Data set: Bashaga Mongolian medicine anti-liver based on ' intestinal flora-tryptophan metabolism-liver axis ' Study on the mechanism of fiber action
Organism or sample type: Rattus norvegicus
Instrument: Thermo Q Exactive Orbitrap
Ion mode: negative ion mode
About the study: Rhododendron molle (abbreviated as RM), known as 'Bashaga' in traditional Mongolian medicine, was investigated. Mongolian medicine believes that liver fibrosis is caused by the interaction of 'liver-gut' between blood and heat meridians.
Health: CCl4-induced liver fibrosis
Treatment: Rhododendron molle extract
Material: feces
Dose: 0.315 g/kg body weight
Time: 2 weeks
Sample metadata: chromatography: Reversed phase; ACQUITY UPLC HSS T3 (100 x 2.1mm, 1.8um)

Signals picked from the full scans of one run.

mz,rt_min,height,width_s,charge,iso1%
145.930,9.42,3.8e4,19,-,-
360.254,9.42,3.3e4,13,-,-
413.268,9.45,4.0e5,11,1,27
459.273,9.45,2.9e5,9,-,-
539.246,9.45,2.5e5,9,-,-
476.262,9.45,2.4e5,9,-,-
564.186,9.45,1.8e5,9,-,-
399.267,9.45,1.3e5,9,-,-
583.457,9.45,1.3e5,9,-,-
463.215,9.45,1.0e5,9,-,-
405.301,9.45,9.5e4,13,-,-
481.256,9.45,8.1e4,13,-,-
512.370,9.45,6.2e4,17,-,-
345.244,9.45,5.6e4,30,-,-
361.259,9.45,5.5e4,9,-,-
439.285,9.45,5.2e4,13,-,-
614.535,9.45,5.2e4,58,-,-
529.319,9.45,4.6e4,24,-,-
585.416,9.45,4.1e4,13,-,-
115.923,9.45,3.9e4,11,-,-
588.466,9.45,3.2e4,11,-,-
453.301,9.49,5.0e5,9,1,27
293.248,9.49,2.7e5,17,1,22
431.316,9.49,2.6e5,11,-,-
409.296,9.49,2.2e5,9,-,-
600.163,9.49,1.8e5,9,1,34
312.254,9.49,1.5e5,7,-,-
588.347,9.49,1.1e5,9,-,-
488.155,9.49,9.1e4,11,-,-
326.903,9.49,6.6e4,82,-,-
493.263,9.49,6.6e4,15,-,-
490.153,9.49,6.4e4,9,-,-
551.343,9.49,6.2e4,13,-,-
571.328,9.49,5.3e4,15,-,-
415.285,9.49,5.1e4,26,-,-
492.109,9.49,4.8e4,13,-,-
473.327,9.52,3.7e5,11,1,38
257.212,9.52,3.6e5,9,1,14
531.375,9.52,1.6e5,9,-,-
501.320,9.52,1.5e5,11,1,35
507.314,9.52,8.3e4,19,1,28
507.351,9.52,7.9e4,11,-,-
258.916,9.52,7.8e4,22,-,-
541.316,9.52,7.7e4,11,-,-
511.304,9.52,7.2e4,13,-,-
441.231,9.52,5.5e4,9,-,-
275.906,9.52,4.7e4,17,-,-
569.310,9.52,3.4e4,13,-,-
357.246,9.52,3.0e4,24,-,-
116.920,9.56,6.1e5,13,-,-
401.269,9.56,5.0e5,11,1,30
342.114,9.56,3.0e5,9,-,-
591.318,9.56,1.9e5,9,-,-
444.309,9.56,1.5e5,9,-,-
427.318,9.56,1.5e5,9,-,-
489.322,9.56,1.3e5,9,-,-
485.327,9.56,1.2e5,9,-,-
447.348,9.56,1.2e5,13,-,-
332.085,9.56,8.9e4,7,-,-
627.483,9.56,5.5e4,28,-,-
219.845,9.56,4.5e4,9,-,-
493.353,9.56,4.2e4,15,-,-
473.291,9.56,3.9e4,11,-,-
174.863,9.56,3.2e4,11,-,-
174.886,9.56,3.1e4,15,-,-
457.332,9.60,5.0e5,9,1,30
473.363,9.60,4.4e5,24,-,-
535.400,9.60,1.2e5,32,1,39
381.246,9.60,5.8e4,15,-,-
215.868,9.60,3.3e4,19,-,-
221.842,9.60,3.3e4,11,-,-
532.925,9.60,3.2e4,15,-,-
197.962,9.60,3.0e4,26,-,-
416.142,9.63,5.2e5,9,1,27
443.173,9.63,3.0e5,9,-,-
325.274,9.63,2.6e5,13,1,23
482.146,9.63,2.5e5,9,1,35
460.082,9.63,2.2e5,9,-,-
445.174,9.63,2.2e5,9,-,-
511.342,9.63,1.3e5,9,-,-
442.166,9.63,1.0e5,9,-,-
475.379,9.63,7.0e4,15,-,-
508.339,9.63,4.1e4,9,-,-
521.384,9.63,3.6e4,26,-,-
225.149,9.63,3.5e4,30,-,-
651.425,9.63,3.3e4,11,-,-
513.319,9.67,2.3e5,9,-,-
437.327,9.67,1.0e5,13,1,38
585.352,9.67,1.0e5,11,-,-
636.349,9.67,8.1e4,9,-,-
349.275,9.67,6.2e4,21,-,-
640.291,9.67,5.5e4,11,-,-
343.116,9.67,5.4e4,13,-,-
313.111,9.70,4.0e5,9,1,13
388.306,9.70,1.9e5,9,-,-
647.361,9.70,1.7e5,22,1,45
419.316,9.70,1.3e5,6,-,-
312.254,9.70,1.3e5,13,-,-
321.243,9.70,1.3e5,9,-,-
496.328,9.70,1.2e5,11,1,22
469.310,9.70,7.5e4,11,-,-
535.309,9.70,7.2e4,22,-,-
371.225,9.70,4.9e4,15,-,-
637.467,9.70,4.5e4,24,-,-
541.351,9.70,3.5e4,30,-,-
540.294,9.74,5.8e5,9,1,31
354.150,9.74,3.5e5,13,-,-
591.291,9.74,2.2e5,9,1,32
356.205,9.74,2.2e5,15,-,-
711.416,9.74,1.6e5,9,-,-
396.092,9.74,1.4e5,13,-,-
398.089,9.74,1.3e5,9,-,-
601.247,9.74,1.2e5,9,-,-
474.366,9.74,1.2e5,24,-,-
605.442,9.74,1.1e5,41,1,40
494.333,9.74,1.1e5,11,-,-
372.275,9.74,6.8e4,15,-,-
157.930,9.74,6.0e4,17,-,-
567.331,9.74,5.2e4,9,-,-
643.420,9.74,3.1e4,13,-,-
557.293,9.78,2.7e5,7,-,-
356.280,9.78,2.3e5,11,-,-
350.270,9.78,1.5e5,9,-,-
463.343,9.78,1.2e5,13,-,-
429.301,9.78,1.2e5,15,-,-
513.274,9.78,1.2e5,9,-,-
608.281,9.78,1.1e5,9,-,-
582.233,9.78,1.0e5,9,-,-
603.247,9.78,8.4e4,9,-,-
533.384,9.78,8.0e4,69,1,48
532.301,9.78,6.7e4,9,-,-
571.399,9.78,6.5e4,9,-,-
148.918,9.78,5.6e4,43,-,-
136.898,9.78,5.6e4,11,-,-
134.888,9.78,4.3e4,32,-,-
627.425,9.78,3.2e4,26,-,-
538.323,9.81,5.0e5,11,-,-
595.385,9.81,4.1e5,9,1,34
511.304,9.81,1.9e5,9,-,-
603.495,9.81,1.8e5,11,1,30
469.257,9.81,1.7e5,30,1,24
586.505,9.81,1.4e5,26,1,39
129.935,9.81,1.2e5,52,-,-
417.301,9.81,1.1e5,15,-,-
152.885,9.81,1.0e5,11,-,-
451.354,9.81,9.1e4,11,-,-
557.314,9.81,8.5e4,17,-,-
573.289,9.81,7.5e4,9,-,-
525.288,9.81,5.6e4,15,-,-
499.308,9.81,4.2e4,22,-,-
802.561,9.81,3.2e4,28,-,-
427.285,9.85,6.0e5,9,-,-
118.926,9.85,2.2e5,87,-,-
589.302,9.85,1.9e5,9,1,35
459.312,9.85,1.8e5,11,-,-
326.270,9.85,1.5e5,9,-,-
477.359,9.85,1.3e5,9,1,50
542.417,9.85,1.3e5,7,1,44
475.327,9.85,1.2e5,13,-,-
327.290,9.85,9.3e4,13,-,-
523.363,9.85,7.4e4,7,-,-
328.903,9.85,6.9e4,39,-,-
194.923,9.85,5.5e4,86,-,-
247.941,9.85,5.2e4,95,-,-
115.924,9.85,5.0e4,32,-,-
363.910,9.85,3.6e4,17,-,-
226.830,9.85,3.2e4,15,-,-
112.984,9.88,5.1e5,73,-,-
413.306,9.88,4.5e5,9,1,30
655.337,9.88,3.0e5,9,-,-
283.228,9.88,1.4e5,11,-,-
471.324,9.88,1.2e5,11,-,-
481.353,9.88,9.8e4,11,-,-
209.918,9.88,7.7e4,88,-,-
163.896,9.88,7.1e4,13,-,-
499.346,9.88,6.8e4,17,-,-
411.881,9.88,6.0e4,24,-,-
503.336,9.88,3.7e4,11,-,-
174.863,9.88,3.1e4,13,-,-
173.925,9.92,1.4e5,60,-,-
435.312,9.92,1.0e5,26,-,-
425.283,9.92,6.2e4,19,-,-
119.906,9.92,5.9e4,9,-,-
385.205,9.92,4.4e4,13,-,-
189.850,9.92,4.1e4,32,-,-
499.268,9.92,3.8e4,22,-,-
211.914,9.92,3.1e4,56,-,-
192.928,9.96,1.2e5,62,-,-
313.275,9.96,7.3e4,9,-,-
489.231,9.96,6.8e4,13,-,-
350.125,9.96,4.6e4,15,-,-
473.288,9.99,5.7e5,9,1,38
468.296,9.99,4.4e5,6,-,-
433.332,9.99,4.2e5,11,1,26
447.348,9.99,2.5e5,9,1,38
495.270,9.99,1.3e5,6,-,-
489.359,9.99,1.1e5,13,1,41
496.328,9.99,7.4e4,11,1,40
439.246,9.99,7.0e4,22,-,-
411.348,9.99,5.6e4,37,-,-
